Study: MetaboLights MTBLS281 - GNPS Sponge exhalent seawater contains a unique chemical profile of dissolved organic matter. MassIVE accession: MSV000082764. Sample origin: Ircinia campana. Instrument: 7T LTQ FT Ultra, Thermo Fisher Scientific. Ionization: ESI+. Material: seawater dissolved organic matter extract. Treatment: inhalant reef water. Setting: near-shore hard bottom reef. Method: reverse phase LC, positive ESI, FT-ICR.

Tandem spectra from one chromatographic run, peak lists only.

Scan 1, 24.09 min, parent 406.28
360.9909|100
388.1548|14
360.4002|10
258.9378|8
286.6984|6

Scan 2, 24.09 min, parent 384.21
328.1252|100
327.0466|32
268.0466|23
366.1203|19
282.1476|16
267.1286|8
281.1270|7
367.2473|5
340.1179|5

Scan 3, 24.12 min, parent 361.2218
259.9791|100
258.9029|59
344.1447|19
345.2145|14
184.9742|9
316.3847|7
286.8195|6
186.1541|5

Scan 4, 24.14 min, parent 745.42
385.3867|100
384.0836|71
383.2846|71
701.3118|60
561.3326|41
710.1456|41
727.3697|36
630.3781|32
700.1794|30
681.5956|30
663.0748|29
716.6448|27
709.3240|24
365.3806|23
683.6667|23
603.5492|21
722.9861|21
513.4497|20
684.7510|19
712.5331|18
726.7033|17
355.0845|16

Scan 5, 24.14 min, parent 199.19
181.1060|100
157.0667|22
82.8745|22
153.1244|17
78.9790|16
111.1044|16
170.9534|15
83.9630|12
121.1244|11
184.0433|11
99.9534|10
97.9728|10
154.9205|10
95.9704|9
154.1227|9
157.8919|8
122.1393|8
114.9492|8
127.1042|7
81.0211|7
181.9222|7
163.1330|7

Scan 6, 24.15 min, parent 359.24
341.1354|100
342.0629|26
315.2261|20
323.0355|13
313.1797|11
328.9784|11
299.3282|10
331.2504|10
332.2327|7
273.3358|7
300.1876|7
192.1606|7
339.8610|6
255.0483|6
259.9723|6
175.0648|6
265.0150|6
316.1839|5
164.1314|4
203.2414|4
297.2914|4
317.2037|4

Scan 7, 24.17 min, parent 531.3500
331.2383|100
513.0121|97
514.0287|40
487.1884|23
443.3546|22
451.2211|18
495.1945|16
473.2697|16
500.9050|13
484.8251|12
463.1701|11
503.5077|11
488.2787|10
522.2234|10
332.2342|10
471.3300|10
267.1094|10
286.3055|9
327.3303|8
310.0869|8
458.8905|8
376.0763|8

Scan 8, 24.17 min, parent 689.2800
671.3062|100
670.2782|85
645.3629|77
561.9080|64
455.4126|56
609.3425|54
671.8118|50
653.3723|46
608.8381|44
624.9296|41
418.2259|39
644.2044|38
674.7214|36
630.5938|36
512.4422|34
659.3960|33
243.0395|31
487.0966|30
427.0980|29
645.9893|27
502.0330|27
431.4640|26

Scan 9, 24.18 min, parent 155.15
72.9336|100
113.9454|34
112.9502|24
136.9279|15
108.9275|14
127.0781|6

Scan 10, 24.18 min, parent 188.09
170.0307|100
126.0235|32
146.1064|15
129.0919|15
159.9951|10
128.0976|9
59.9505|9
141.9593|7
161.1585|6
113.9323|5
132.0277|5
130.1408|5
130.9758|5
89.1166|5
83.9522|5
109.9462|4
147.8606|4

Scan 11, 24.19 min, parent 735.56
717.0107|100
676.0463|48
718.4088|29
663.7306|29
689.2266|22
699.4747|20
655.4160|20
711.0891|19
627.4089|17
675.3679|16
717.6460|16
637.0692|16
687.7587|15
478.8672|14
635.3264|13
596.7009|13
690.9655|11
499.8820|11
639.0273|10
719.1293|9
614.8671|9
678.2841|9

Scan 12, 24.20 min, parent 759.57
741.2888|100
715.0639|79
639.3750|55
723.2557|47
728.0755|45
437.1082|42
727.5590|38
693.1467|35
587.0687|34
560.6555|29
350.8321|27
404.4137|26
691.1166|22
678.6524|22
367.9772|21
699.0104|20
308.1838|20
387.4763|18
375.1208|18
525.0071|17
358.9664|16
741.9830|16

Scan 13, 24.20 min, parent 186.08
167.9530|100
144.0456|39
126.0814|18
126.9789|15
138.0244|11
130.1148|9
139.9480|6
156.0714|5
98.0049|5
142.0925|4
113.9688|4

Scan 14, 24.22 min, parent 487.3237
469.0742|100
470.0655|42
287.1907|32
450.9721|25
443.2758|23
409.2570|16
457.2144|14
413.2441|12
446.1994|10
441.4356|10
427.0215|10
407.0695|10
460.2428|9
261.0867|9
361.0606|8
400.3839|8
336.1896|8
458.2232|7
452.1630|7
317.1156|7
359.0549|7
442.2372|7

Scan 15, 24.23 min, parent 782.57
709.8419|100
764.7042|73
714.2347|51
636.1430|44
724.0733|37
661.1822|35
701.4306|34
751.0036|33
646.7581|29
766.1665|26
650.5345|23
606.2775|23
290.1990|22
370.2039|20
615.3667|20
493.2779|19
664.4941|19
747.0378|18
740.1566|17
472.2937|17
708.3325|16
433.1990|16

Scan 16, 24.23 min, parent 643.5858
625.0764|100
626.0024|33
564.7538|22
484.3364|18
616.1674|17
563.5619|17
328.2261|16
556.1368|12
615.5209|12
482.2446|10
558.2132|9
635.3175|9
489.2293|9
580.1141|8
598.2574|8
582.7626|7
498.0812|7
364.9808|7
276.0604|6
626.6132|6
382.0674|6
528.1807|6

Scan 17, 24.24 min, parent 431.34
413.2331|100
414.1570|15
388.2661|9
385.2692|9
372.2658|7
395.1713|6
373.3299|5
359.3752|5
387.0831|5
403.2319|5
386.2719|4

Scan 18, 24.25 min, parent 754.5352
695.5059|100
571.3553|17
694.9978|11
736.2620|9
549.5524|6

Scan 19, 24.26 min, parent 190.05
148.9971|100
172.0012|23
148.0769|16
162.1404|14
175.0228|14
173.0113|12
147.0244|11
120.1373|9
134.1395|8
121.0143|6
158.1868|6
160.1788|5

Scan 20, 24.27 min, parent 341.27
323.0857|100
324.1852|19
294.9651|17
310.6898|14
174.1473|13
313.2128|13
252.9534|10
281.2272|9
258.9351|8
297.1937|7
312.0318|7
196.1362|7
282.2580|7
152.1126|6
319.2531|6
268.2897|5
254.0334|5
269.2404|5
299.2772|5
296.1467|5
300.0093|5
178.0984|4

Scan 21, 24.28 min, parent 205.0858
148.9481|100
186.9702|17
163.9855|9
163.0402|9
177.2021|7
169.0414|6
188.0562|5

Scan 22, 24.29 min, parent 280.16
205.8430|100
204.8937|40
262.1378|22
149.9854|17
148.9141|17
234.1952|7
263.1474|6
238.0721|5
252.2865|4

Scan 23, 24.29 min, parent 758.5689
740.1508|100
636.9696|26
660.4949|22
741.1594|22
458.1467|21
568.3470|19
632.3989|18
444.5015|17
651.0346|16
550.1042|16
676.3163|16
647.2832|15
695.3297|13
310.1535|13
394.2410|11
714.1182|11
378.9799|10
341.3208|10
573.3657|9
501.4961|9
665.5732|9
728.4514|8

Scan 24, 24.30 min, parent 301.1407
283.1502|100
259.2057|33
255.1737|29
241.0726|27
282.1389|26
284.0499|26
256.1707|23
254.2830|20
273.0269|20
245.0528|16
274.3083|13
219.2292|12
265.1919|12
217.1670|12
198.1821|12
256.9977|11
242.0904|11
251.0869|10
258.2600|10
286.0061|10
166.1830|9
232.8980|9

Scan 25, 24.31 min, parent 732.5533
714.4725|100
496.3572|64
476.3321|51
645.2036|43
624.4493|30
478.3719|23
504.3175|19
688.2759|19
678.1637|19
646.2391|18
370.2538|14
419.1379|14
444.0331|13
704.7520|13
669.9473|11
715.5338|11
658.9791|11
594.5378|10
696.4907|10
660.1106|10
439.9515|9
493.9467|8

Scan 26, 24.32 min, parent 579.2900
301.1852|100
561.0729|43
562.1318|29
517.3153|21
556.5933|20
543.1584|16
570.2146|13
555.8120|10
496.4690|9
463.4016|7
535.4003|7
534.6461|7
560.5162|7
506.0020|7
477.3416|6
279.2299|6
501.4677|6
257.7844|6
522.1295|6
447.2816|6
502.2131|5
377.0097|5

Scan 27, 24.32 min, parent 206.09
149.9770|100
188.0962|66
164.0497|35
191.1646|33
148.9151|25
178.1053|24
189.0000|17
146.1663|15
162.1885|14
134.0239|7
165.2105|7
176.0511|7
123.8674|5
95.8806|5
135.1497|5
148.1305|5
177.1363|4

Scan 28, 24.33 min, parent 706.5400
688.3317|100
476.4356|79
609.3607|46
629.6469|44
687.7941|39
595.2305|38
644.2961|36
635.1382|35
449.1673|30
594.2801|26
652.2567|26
626.3412|26
660.3530|25
618.2507|24
669.7437|21
545.5769|20
648.2284|20
664.1722|20
575.2893|19
514.1965|18
689.5078|16
245.1949|16

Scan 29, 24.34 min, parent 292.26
219.1463|100
274.1411|35
275.0828|15
232.1483|7
264.1238|6
251.1404|5
276.2497|4
246.1537|4
166.0715|4
256.1586|4

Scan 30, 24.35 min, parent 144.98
84.8638|100
127.0117|91
98.9028|37
101.9591|28
86.0526|27
99.9956|16
116.9421|16
88.0220|15
72.9256|10
103.0759|10
72.0696|9
98.0406|7
88.9703|6
101.0818|6

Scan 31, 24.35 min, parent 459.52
441.2986|100
442.3172|95
423.2632|28
416.1750|23
414.6642|21
399.1235|17
413.0912|16
401.2848|15
415.4272|12
395.0924|10
381.2935|10
429.1631|9
422.2719|9
304.9943|9
451.0695|8
430.2805|7
202.9092|7
347.1483|7
354.2935|6
413.8532|6
284.9261|6
391.2206|6

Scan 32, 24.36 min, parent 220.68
202.0723|100
202.9745|82
204.2033|34
193.0532|25
179.0762|21
177.9396|20
174.0482|19
191.9490|18
177.0870|16
161.0444|13
164.9490|11
176.1263|11
191.0549|10
160.1328|9
162.0990|9
175.0798|7
163.0373|7
126.0514|7
136.9566|6
148.1957|6
125.0363|6
137.9679|6

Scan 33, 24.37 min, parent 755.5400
696.3150|100
695.3855|28
572.3685|19
711.0842|10
709.1352|7
737.9915|7
697.0115|6
609.1572|5
737.0217|5
712.4792|4

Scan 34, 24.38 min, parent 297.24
279.1248|100
183.1756|16
269.2573|11
238.1793|7
251.2435|7
280.1125|6
270.2364|5
261.2047|4
253.0936|4
267.1142|4

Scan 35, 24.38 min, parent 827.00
788.7537|100
515.1711|55
344.8376|44
631.2604|40
808.3439|38
439.2123|37
669.2137|35
592.3898|33
261.8872|32
415.0061|31
728.2200|30
542.4347|29
398.2346|26
782.5719|23
609.0864|23
783.4672|22
706.3746|22
615.1723|22
790.6522|22
377.4103|21
809.0439|20
663.7611|20

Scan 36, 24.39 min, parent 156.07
137.9820|100
113.9492|65
109.9317|60
72.9965|30
95.9638|18
139.0784|15
127.9954|10
100.0221|5
115.0135|5
113.0731|5

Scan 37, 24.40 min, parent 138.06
96.0385|100
110.0041|52
119.9732|46
121.0609|29
97.0100|27
117.0342|10
81.0670|7
111.0357|6
93.9535|6
107.9888|5

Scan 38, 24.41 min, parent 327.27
309.0908|100
310.1119|23
281.0969|15
299.1026|13
254.1253|10
284.2932|9
283.0782|8
176.9969|7
291.1374|7
289.1815|6
249.1776|6
268.1829|6
281.9973|5
168.1115|5
296.9708|5
266.2061|4
299.9964|4
292.1136|4
265.1116|4

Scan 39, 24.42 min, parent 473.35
455.0637|100
413.2384|69
431.1718|62
456.2016|33
437.3354|22
430.2247|18
455.6986|15
319.1017|9
454.1436|9
429.1144|7
443.3512|7
296.2836|6
438.2621|6
324.9923|6
448.8639|5
423.2946|5
345.0980|5
297.1143|5
316.2381|4
236.2151|4
411.2845|4

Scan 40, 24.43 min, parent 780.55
762.3301|100
721.3515|60
737.2603|45
763.1885|43
454.2174|43
723.2982|31
597.5862|27
744.2591|21
641.8433|18
590.2506|18
487.2370|15
369.2517|15
734.3224|13
381.0666|11
704.5303|10
429.4046|10
761.3314|8
698.9135|8
440.9668|7
254.0246|7
620.5324|6
724.3046|5

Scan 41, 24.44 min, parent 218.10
218.0998|100
200.0157|37
167.9403|31
186.1059|24
126.0266|12
200.9385|10
177.1078|10
162.0286|7
190.1028|7
172.0077|6
173.1243|5
136.0768|5
175.0772|5
189.1226|5
188.1867|4
140.0500|4
203.2501|4
187.2387|4
159.0445|4
129.9929|3
164.0625|3
138.0100|3

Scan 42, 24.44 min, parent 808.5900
790.4048|100
407.6953|51
753.9728|42
346.0794|39
728.1312|36
539.4080|28
799.8225|27
460.8867|18
744.9499|16
385.9968|16
519.6644|13
762.8379|13
791.3411|13
772.4445|12
445.0479|10
727.1142|9
406.8856|9
560.3088|7
779.5495|7
735.2780|6
416.9758|6
442.9594|6

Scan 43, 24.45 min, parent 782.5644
765.4417|100
676.1302|77
736.6351|61
766.3331|56
388.4720|33
544.7530|32
737.1401|32
407.1532|31
751.4186|25
402.3160|24
703.1998|23
633.4540|21
411.1201|21
709.1702|17
637.4813|17
738.1869|15
593.4079|14
739.3322|13
721.8663|12
362.2036|10
372.8807|10
581.3644|9

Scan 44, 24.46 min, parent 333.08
315.2363|100
289.1476|37
287.1078|28
314.1512|25
305.1127|20
285.2423|13
303.1800|13
288.1599|11
259.0166|10
316.2251|9
306.1144|8
297.2305|8
219.2351|8
272.2341|7
271.3232|7
269.1321|7

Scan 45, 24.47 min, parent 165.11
147.9659|100
124.0311|87
146.9713|15
82.9615|13
122.1503|4

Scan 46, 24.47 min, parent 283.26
265.0737|100
247.0971|20
242.1270|14
239.0500|14
237.8995|13
237.0784|13
255.0414|12
241.2813|10
210.2253|10
194.9869|7
200.0189|7
187.9937|7
254.1739|7
225.9805|7
223.1149|6
251.0406|6
269.2282|6
185.1940|6
221.1205|6
266.0617|5
215.0506|5
268.0562|5

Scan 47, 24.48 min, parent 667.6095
649.0874|100
621.0952|66
650.0016|38
521.2185|36
327.8946|34
515.3036|27
628.8211|26
522.4150|25
636.1522|25
554.1271|22
539.9697|21
435.2371|21
577.4028|20
625.2360|20
658.6373|19
622.3219|19
415.3859|18
416.9492|17
632.4042|17
623.0884|17
630.2592|17
650.7344|16

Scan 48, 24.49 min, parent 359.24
341.1103|100
342.1772|27
331.1944|19
316.3093|11
315.2302|10
298.1624|9
329.2319|9
313.1216|8
323.1858|8
220.1411|8
288.1760|8
340.3039|7
332.3174|7
295.1654|7
350.3281|5
326.9366|5
133.1138|5
241.2291|5
304.3262|5
287.3469|5
317.1361|5
265.2334|4

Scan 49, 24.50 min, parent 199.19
181.0590|100
82.9447|25
98.0494|24
182.0345|19
122.1599|16
157.0555|16
163.1011|15
107.9661|14
153.1598|13
111.0137|13
110.0600|13
96.9585|12
69.0371|11
78.9192|10
69.9771|9
140.0215|9
106.8856|9
170.8943|9
121.0649|8
96.1028|8
143.1142|7
128.8964|7

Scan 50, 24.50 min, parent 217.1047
199.0827|100
189.1290|45
174.1779|40
200.1884|36
172.9187|29
129.0357|26
175.0203|25
176.0657|20
187.1101|20
202.1003|18
144.1280|9
157.8864|8
160.0627|8
159.1518|8
133.0560|7
105.0011|7
161.9864|7
157.0518|7
201.1644|7
142.8832|6
181.0348|6
136.9895|6

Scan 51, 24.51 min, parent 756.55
697.2892|100
747.1208|28
716.2532|18
573.5396|16
640.5887|16
739.5440|16
613.9803|16
747.7249|14
457.1556|12
439.2610|11
738.0766|11
558.1634|11
538.4824|11
721.0573|10
423.0736|9
258.1196|8
629.2366|7
552.3169|7
542.7515|7
625.2913|7
416.1744|6
709.7545|6

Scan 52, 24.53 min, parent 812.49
754.4717|100
794.4715|16
398.8365|5
532.3262|4

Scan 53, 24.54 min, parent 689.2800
670.9617|100
671.8057|90
659.0376|70
481.2039|48
627.1198|46
657.1810|44
509.4471|41
670.1545|39
558.3416|32
647.4005|31
256.9099|31
557.0123|30
654.2953|29
279.2383|28
531.4634|28
653.1503|28
247.0160|27
612.6722|26
611.0724|26
651.3798|25
374.2006|22
617.4492|21

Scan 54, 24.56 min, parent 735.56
717.0814|100
545.2025|74
530.0602|63
671.2833|56
617.6785|52
535.3393|50
689.0963|47
268.2712|45
638.3533|43
509.3531|40
562.2963|39
718.2217|35
221.0702|35
672.9683|34
707.1570|34
425.0810|34
681.2450|30
541.1147|29
548.4507|29
642.4466|28
654.3145|26
622.3278|25

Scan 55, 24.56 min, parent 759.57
741.2525|100
723.2487|42
481.2401|37
445.1952|27
484.3988|21
517.2983|19
696.4027|19
732.4042|18
373.2183|18
613.5357|18
421.1867|17
396.3452|16
639.2672|15
302.1870|14
605.5730|14
685.1148|14
721.1569|12
740.7452|12
731.3375|11
377.2361|11
697.3713|11
442.2133|10

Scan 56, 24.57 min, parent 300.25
282.1239|100
89.9953|72
283.0451|30
258.0291|22
271.9539|16
257.3011|14
240.0861|12
214.2425|11
254.1503|11
241.0665|10
227.1770|10
256.0552|9
255.1973|8
233.0228|6
284.1928|5
199.9179|5
245.2406|5
199.0727|5
270.1570|5
176.0904|5
253.2806|5
230.2303|5

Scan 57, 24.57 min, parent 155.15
72.8961|100
137.1428|44
113.8570|30
113.0306|24
109.0262|17
126.9501|15
138.1157|6
94.8912|5
118.9945|4
123.1619|4

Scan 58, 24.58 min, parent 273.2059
241.0329|100
199.0556|47
255.0776|15
259.0671|12
217.0562|7
185.0964|5
231.0800|4

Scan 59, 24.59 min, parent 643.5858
625.2496|100
626.0449|58
486.2892|41
601.1436|32
600.4150|32
624.5953|31
579.1928|27
571.3891|27
607.0877|26
615.9629|26
240.1762|25
545.1271|25
582.7057|23
480.9938|23
525.1889|22
626.5985|22
443.9268|22
568.3119|22
459.1158|21
613.2172|21
442.2276|20
501.5170|20

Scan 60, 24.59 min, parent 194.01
176.0952|100
165.9590|91
152.0377|69
135.9723|65
135.0244|47
123.9501|25
153.0444|25
151.1717|23
137.9897|22
137.1066|22
177.1539|18
125.8552|18
165.0073|18
112.0248|18
175.1684|16
160.0006|14
149.9791|12
146.8837|12
125.1284|11
149.0920|11
159.0898|10
147.9022|8
